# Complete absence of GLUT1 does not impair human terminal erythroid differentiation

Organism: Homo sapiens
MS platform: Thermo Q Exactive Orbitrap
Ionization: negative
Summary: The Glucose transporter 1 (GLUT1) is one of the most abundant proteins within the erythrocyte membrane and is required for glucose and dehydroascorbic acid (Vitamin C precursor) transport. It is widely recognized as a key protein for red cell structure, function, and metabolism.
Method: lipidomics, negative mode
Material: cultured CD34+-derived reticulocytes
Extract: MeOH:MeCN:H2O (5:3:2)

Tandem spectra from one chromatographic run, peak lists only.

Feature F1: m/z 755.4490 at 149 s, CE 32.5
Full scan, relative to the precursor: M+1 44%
'83.0237': 100
'92.0983': 12
'92.1043': 10
'95.9780': 5
'154.1757': 7

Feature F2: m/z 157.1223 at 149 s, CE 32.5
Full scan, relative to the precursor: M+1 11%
'57.0332': 2
'59.0123': 17
'98.9378': 11
'113.0957': 6
'113.9250': 29
'132.8781': 2
'157.1223': 100

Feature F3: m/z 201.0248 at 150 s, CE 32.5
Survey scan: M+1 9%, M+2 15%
'57.0077': 1
'59.0124': 100
'61.9870': 2
'70.0392': 1
'99.9243': 5
'125.0958': 2
'157.0343': 10
'159.0140': 2
'201.0247': 14

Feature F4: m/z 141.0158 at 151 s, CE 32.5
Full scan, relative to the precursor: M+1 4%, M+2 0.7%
'59.0123': 100

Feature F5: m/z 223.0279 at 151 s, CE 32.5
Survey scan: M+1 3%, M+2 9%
'59.0124': 3
'61.9867': 6
'92.0987': 6
'92.1037': 4
'223.0278': 100

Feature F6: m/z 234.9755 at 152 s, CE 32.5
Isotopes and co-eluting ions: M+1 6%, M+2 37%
'59.0123': 100
'131.9709': 2
'148.9378': 4
'151.9971': 1
'171.1281': 2
'190.9865': 2
'207.9522': 6
'232.9470': 2

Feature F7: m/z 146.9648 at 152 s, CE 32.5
'61.9869': 100
'92.0974': 1
'92.1028': 1

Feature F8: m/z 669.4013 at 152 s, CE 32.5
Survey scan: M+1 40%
'59.0123': 70
'92.0985': 59
'140.0462': 33
'155.0378': 32
'166.8977': 26
'221.1541': 100
'277.1819': 49
'426.7437': 32
'451.2310': 35
'669.4026': 87

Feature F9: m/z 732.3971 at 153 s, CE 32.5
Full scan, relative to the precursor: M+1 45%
'61.9869': 100
'195.0778': 6
'372.6768': 6
'553.6458': 6

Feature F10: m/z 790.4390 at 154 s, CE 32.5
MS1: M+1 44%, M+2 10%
'61.9869': 100
'87.9999': 8
'92.1004': 13
'332.1741': 7
'416.0444': 8
'421.2543': 7
'494.6541': 7

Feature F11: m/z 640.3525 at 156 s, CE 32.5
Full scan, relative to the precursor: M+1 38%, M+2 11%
'61.9869': 100
'92.0990': 23
'116.9271': 12
'120.1462': 5
'154.8261': 5
'306.1774': 5
'317.1243': 5
'373.9096': 5
'436.1171': 6

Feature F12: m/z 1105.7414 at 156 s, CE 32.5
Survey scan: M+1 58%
'78.9225': 11
'89.1012': 12
'92.1016': 39
'95.0518': 11
'139.0400': 13
'283.2644': 100
'508.3401': 57
'789.5132': 12
'791.0421': 15
'829.7390': 12

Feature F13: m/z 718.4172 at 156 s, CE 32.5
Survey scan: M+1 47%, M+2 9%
'61.9869': 100

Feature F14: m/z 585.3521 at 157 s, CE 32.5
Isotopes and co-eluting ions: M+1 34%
'61.9869': 100
'84.9744': 5
'92.0982': 12
'92.1037': 11
'98.0478': 5
'184.0920': 5
'283.2646': 12
'284.2679': 16
'285.2706': 12
'286.2744': 9
'428.4945': 6
'548.7498': 5

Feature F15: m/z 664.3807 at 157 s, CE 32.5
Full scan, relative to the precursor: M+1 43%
'59.0123': 100
'72.9470': 17
'92.0978': 41
'92.1038': 25
'141.0157': 80
'229.1467': 16
'502.9435': 21
'593.7968': 21

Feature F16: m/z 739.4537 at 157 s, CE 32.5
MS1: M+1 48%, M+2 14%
'83.0236': 100
'92.1031': 2
'192.2007': 1
'196.9389': 1
'239.1455': 1
'253.9504': 1
'320.3199': 1
'707.1943': 1

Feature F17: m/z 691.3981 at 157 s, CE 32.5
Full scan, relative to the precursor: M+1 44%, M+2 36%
'59.0124': 100
'78.0135': 13
'92.0990': 46
'277.1818': 96
'337.7525': 14
'347.2219': 44
'435.9924': 17
'437.2548': 47
'572.1609': 14
'655.4219': 82

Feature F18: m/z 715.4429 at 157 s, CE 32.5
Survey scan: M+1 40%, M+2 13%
'59.0124': 100
'92.0983': 90
'92.1042': 85
'206.8703': 45
'431.0443': 50
'451.9024': 60
'519.6719': 52
'655.4154': 95

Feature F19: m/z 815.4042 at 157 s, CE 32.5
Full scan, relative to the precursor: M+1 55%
'92.0993': 7
'100.9320': 29
'115.9194': 100
'140.1339': 5
'158.9745': 45
'211.9415': 7
'235.0111': 6
'280.8091': 8
'373.2440': 6
'394.6544': 7
'461.8621': 6
'523.4525': 7

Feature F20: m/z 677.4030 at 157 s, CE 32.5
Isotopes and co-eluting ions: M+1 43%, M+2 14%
'74.9243': 11
'89.9328': 10
'92.0984': 23
'140.8464': 12
'242.1353': 12
'299.1634': 100
'417.2265': 22
'521.9723': 14

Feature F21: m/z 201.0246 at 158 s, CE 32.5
'54.0076': 1
'59.0124': 100
'87.0076': 2
'92.1014': 2
'99.9243': 5
'125.0958': 2
'157.0343': 7
'159.0140': 2
'201.0248': 15

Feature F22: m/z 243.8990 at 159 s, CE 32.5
'61.9869': 100
'65.9746': 2
'91.8970': 2
'92.1010': 2
'115.9195': 6
'118.1495': 2
'197.9055': 27
'243.8985': 15

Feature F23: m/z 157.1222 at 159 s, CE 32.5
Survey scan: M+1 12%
'57.0329': 3
'59.0124': 17
'85.0284': 2
'98.9374': 11
'111.0801': 2
'113.0959': 6
'113.9248': 37
'114.9327': 3
'139.0752': 2
'157.1223': 100

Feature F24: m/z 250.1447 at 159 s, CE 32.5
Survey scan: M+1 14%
'61.9869': 3
'92.0980': 3
'92.1029': 5
'246.1227': 2
'250.1446': 100

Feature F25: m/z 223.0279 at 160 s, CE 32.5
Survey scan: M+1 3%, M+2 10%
'59.0123': 1
'61.9868': 2
'73.9226': 1
'74.9892': 5
'92.1012': 2
'93.0001': 1
'149.0083': 4
'223.0278': 100

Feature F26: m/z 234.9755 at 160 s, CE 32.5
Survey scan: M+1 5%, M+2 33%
'50.7623': 1
'53.1748': 1
'53.6304': 1
'59.0124': 100
'61.7100': 2
'61.7713': 2
'74.6712': 2
'140.6782': 2
'158.7660': 2
'207.9516': 7

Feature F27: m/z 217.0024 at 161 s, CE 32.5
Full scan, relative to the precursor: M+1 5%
'59.0123': 100
'61.9869': 26
'92.0992': 4
'132.9800': 3
'170.8864': 17
'174.9916': 35
'217.0026': 21

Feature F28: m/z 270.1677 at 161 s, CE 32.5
'55.5957': 99
'66.2127': 89
'68.6911': 100
'77.1133': 95
'87.6899': 98
'175.3107': 92

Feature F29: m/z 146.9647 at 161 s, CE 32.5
'61.9869': 100

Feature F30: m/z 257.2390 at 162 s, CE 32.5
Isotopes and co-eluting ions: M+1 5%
'92.0977': 1
'92.1026': 1
'257.2390': 100

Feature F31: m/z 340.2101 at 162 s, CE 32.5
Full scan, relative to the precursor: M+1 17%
'58.9630': 3
'61.9869': 100
'86.9156': 4
'92.1019': 5
'95.0141': 3
'102.8585': 3
'314.0986': 5

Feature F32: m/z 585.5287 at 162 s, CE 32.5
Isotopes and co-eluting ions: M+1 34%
'56.2931': 3
'68.6952': 2
'68.8678': 3
'84.7379': 3
'85.2392': 3
'92.1009': 6
'97.2096': 3
'99.6329': 3
'101.6816': 3
'119.8306': 3
'153.6942': 3
'169.6745': 3
'255.2329': 100
'355.5457': 3
'497.8519': 3

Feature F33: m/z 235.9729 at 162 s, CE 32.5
'54.0603': 1
'56.0519': 2
'59.0124': 100
'60.0157': 2
'92.1016': 2
'191.9829': 6
'208.9495': 5

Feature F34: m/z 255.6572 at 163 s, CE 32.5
'66.9167': 85
'80.9142': 86
'176.1193': 92
'210.0316': 100

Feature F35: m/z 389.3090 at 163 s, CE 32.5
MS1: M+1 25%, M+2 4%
'59.0123': 100
'89.0578': 4
'92.1021': 5
'158.1705': 4
'176.9837': 4
'287.7581': 4

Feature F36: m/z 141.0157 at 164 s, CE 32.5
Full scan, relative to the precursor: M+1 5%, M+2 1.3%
'59.0124': 100
'83.0237': 1

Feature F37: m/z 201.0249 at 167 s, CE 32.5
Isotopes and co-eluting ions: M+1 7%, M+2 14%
'59.0124': 100
'99.9245': 11
'141.9852': 2
'157.0348': 7
'159.0138': 3
'201.0254': 13

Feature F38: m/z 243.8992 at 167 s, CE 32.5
'61.9869': 100
'115.9192': 4
'135.9505': 2
'197.9058': 33
'243.8987': 13

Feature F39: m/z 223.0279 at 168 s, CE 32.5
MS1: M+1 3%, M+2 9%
'61.9867': 5
'74.9893': 8
'77.8749': 3
'92.0979': 4
'92.1029': 6
'223.0278': 100

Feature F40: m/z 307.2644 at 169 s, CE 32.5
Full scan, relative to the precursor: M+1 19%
'54.7337': 6
'64.7225': 7
'66.9670': 6
'83.5490': 7
'90.5539': 8
'92.0988': 12
'92.8142': 6
'101.6453': 8
'307.2645': 100

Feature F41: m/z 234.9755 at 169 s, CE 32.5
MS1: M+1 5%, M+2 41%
'59.0124': 100
'72.9559': 2
'81.0524': 2
'105.1019': 2
'148.9378': 3
'207.9516': 6

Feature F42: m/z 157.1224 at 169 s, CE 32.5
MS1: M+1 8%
'55.0226': 2
'57.0331': 4
'59.0123': 13
'64.0187': 2
'97.0643': 5
'98.9376': 12
'111.0805': 3
'113.0594': 2
'113.0961': 5
'113.9249': 47
'114.9327': 3
'139.0751': 3
'157.1222': 100

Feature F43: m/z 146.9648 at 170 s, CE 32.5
'61.9868': 100
'92.0973': 2
'92.1036': 2

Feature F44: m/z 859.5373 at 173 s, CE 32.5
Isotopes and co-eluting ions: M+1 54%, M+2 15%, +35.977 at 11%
'83.0124': 19
'92.0977': 37
'92.1037': 26
'109.9242': 19
'195.0012': 15
'202.1802': 14
'205.1588': 49
'221.1182': 87
'277.1804': 100
'291.1580': 21
'333.1706': 25
'551.3383': 36
'575.1102': 16
'607.4054': 22
'641.3666': 17

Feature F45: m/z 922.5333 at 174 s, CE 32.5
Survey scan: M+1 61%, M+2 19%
'66.9244': 33
'92.1016': 100
'259.8264': 47
'277.9292': 46
'296.7780': 42
'471.2596': 45
'671.3353': 46

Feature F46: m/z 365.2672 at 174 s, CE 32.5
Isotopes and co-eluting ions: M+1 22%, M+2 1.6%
'59.0124': 16
'92.1015': 2
'283.2643': 100
'365.2674': 6

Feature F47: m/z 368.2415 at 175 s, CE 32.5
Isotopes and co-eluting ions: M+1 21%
'61.9869': 100
'92.0995': 9
'96.0226': 3
'165.9350': 3
'223.8682': 3
'307.7182': 4
'323.0989': 3

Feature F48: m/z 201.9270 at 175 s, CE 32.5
'59.0124': 100
'60.0157': 21
'61.9869': 20
'116.9273': 46

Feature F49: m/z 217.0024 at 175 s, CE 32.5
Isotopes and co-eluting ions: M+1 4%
'54.0530': 2
'59.0124': 100
'61.9869': 37
'92.0998': 4
'170.8863': 21
'174.9915': 33
'208.9506': 3
'213.2288': 3
'217.0032': 19

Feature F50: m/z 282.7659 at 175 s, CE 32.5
'168.8613': 77
'185.9172': 96
'222.9163': 100

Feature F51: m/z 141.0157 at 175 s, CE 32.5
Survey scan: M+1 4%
'59.0124': 100
'83.0236': 1
'115.9196': 1

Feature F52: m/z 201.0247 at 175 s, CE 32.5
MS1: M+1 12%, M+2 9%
'59.0124': 100
'79.9272': 2
'92.0991': 3
'92.1046': 3
'99.9244': 12
'157.0346': 8
'159.0146': 3
'201.0247': 16

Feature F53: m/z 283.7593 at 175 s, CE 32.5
'91.9068': 91
'174.0243': 100

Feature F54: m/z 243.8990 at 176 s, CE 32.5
'54.9371': 1
'61.9869': 100
'84.9074': 1
'115.9195': 4
'151.9136': 2
'197.9057': 32
'237.1262': 1
'243.8988': 13

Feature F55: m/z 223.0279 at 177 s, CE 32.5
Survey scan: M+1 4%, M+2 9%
'59.0123': 3
'61.9869': 7
'73.9922': 3
'74.9895': 4
'92.1006': 6
'115.0234': 3
'127.8953': 3
'223.0280': 100

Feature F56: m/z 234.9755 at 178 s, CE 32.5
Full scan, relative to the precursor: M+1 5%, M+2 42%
'50.0321': 2
'59.0124': 100
'62.9532': 2
'148.9379': 3
'207.9515': 4

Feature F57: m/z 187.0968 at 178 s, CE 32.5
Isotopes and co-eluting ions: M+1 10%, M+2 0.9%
'57.0330': 2
'97.0642': 8
'123.0805': 4
'125.0959': 100
'143.1067': 2
'169.0859': 2
'187.0968': 43

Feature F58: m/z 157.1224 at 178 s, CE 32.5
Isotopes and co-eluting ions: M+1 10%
'59.0123': 13
'85.0644': 4
'96.1346': 2
'98.9377': 21
'113.0959': 8
'113.9249': 55
'114.9328': 4
'139.0752': 3
'157.1224': 100

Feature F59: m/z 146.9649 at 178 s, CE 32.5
'61.9869': 100
'92.1025': 1

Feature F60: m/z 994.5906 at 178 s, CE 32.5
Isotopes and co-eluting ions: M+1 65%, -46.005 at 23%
'123.8948': 79
'165.0861': 59
'222.7592': 75
'460.3339': 78
'528.9883': 100

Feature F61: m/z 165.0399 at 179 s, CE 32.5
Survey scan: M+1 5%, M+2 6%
'74.9892': 6
'91.0205': 5
'92.0977': 2
'92.1037': 2
'92.9999': 2
'121.0283': 2
'149.0084': 100
'165.0398': 21

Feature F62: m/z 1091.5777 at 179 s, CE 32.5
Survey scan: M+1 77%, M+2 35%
'92.1022': 17
'100.9323': 25
'115.9196': 100
'158.9744': 29
'474.3501': 11
'576.1464': 15
'791.5979': 15
'961.0471': 13
'1002.3585': 12

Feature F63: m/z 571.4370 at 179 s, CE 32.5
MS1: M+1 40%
'73.0487': 11
'92.0977': 12
'125.0959': 83
'187.0966': 100
'202.2346': 13
'272.8724': 13
'345.1358': 13
'398.3132': 12
'488.9218': 13
